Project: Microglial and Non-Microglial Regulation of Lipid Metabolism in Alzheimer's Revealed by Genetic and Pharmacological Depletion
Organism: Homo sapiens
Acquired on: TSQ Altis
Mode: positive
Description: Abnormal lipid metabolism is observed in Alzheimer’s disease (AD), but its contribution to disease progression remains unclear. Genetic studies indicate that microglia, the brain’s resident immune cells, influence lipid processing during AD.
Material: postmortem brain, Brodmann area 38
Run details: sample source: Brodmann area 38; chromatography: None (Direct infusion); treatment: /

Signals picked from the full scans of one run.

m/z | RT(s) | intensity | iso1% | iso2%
872.4 | 303 | 2.3e5 | - | -
701.1 | 303 | 2.3e5 | - | -
877.2 | 303 | 2.3e5 | - | -
888.3 | 303 | 2.3e5 | - | -
937.3 | 303 | 2.2e5 | - | -
628.8 | 303 | 2.1e5 | - | -
989.8 | 303 | 2.0e5 | - | -
984.6 | 304 | 2.6e5 | - | -
942.0 | 304 | 2.6e5 | - | -
894.1 | 304 | 2.6e5 | - | -
994.1 | 304 | 2.5e5 | 71 | -
996.6 | 304 | 2.4e5 | - | -
900.9 | 304 | 2.3e5 | - | -
927.1 | 304 | 2.2e5 | - | -
623.1 | 304 | 2.1e5 | - | -
983.0 | 304 | 1.9e5 | - | -
958.9 | 305 | 2.6e5 | - | -
617.9 | 305 | 2.3e5 | - | -
873.0 | 305 | 1.9e5 | - | -
675.7 | 305 | 2.4e5 | - | -
895.4 | 305 | 2.4e5 | - | -
899.1 | 305 | 2.4e5 | - | -
897.0 | 305 | 2.1e5 | - | -
883.2 | 306 | 2.4e5 | - | -
924.4 | 306 | 2.3e5 | - | -
917.0 | 306 | 2.1e5 | - | -
963.3 | 306 | 1.8e5 | - | -
985.6 | 307 | 2.3e5 | 92 | -
993.6 | 307 | 2.1e5 | - | -
997.0 | 307 | 2.0e5 | 97 | -
973.3 | 307 | 1.9e5 | - | -
880.1 | 308 | 2.5e5 | 69 | -
879.2 | 308 | 2.4e5 | - | -
909.9 | 308 | 2.2e5 | - | -
956.2 | 308 | 2.1e5 | - | -
959.4 | 309 | 2.5e5 | - | -
969.9 | 310 | 2.2e5 | - | -
978.8 | 311 | 2.4e5 | - | -
980.6 | 311 | 2.4e5 | - | -
613.6 | 312 | 2.4e5 | - | -
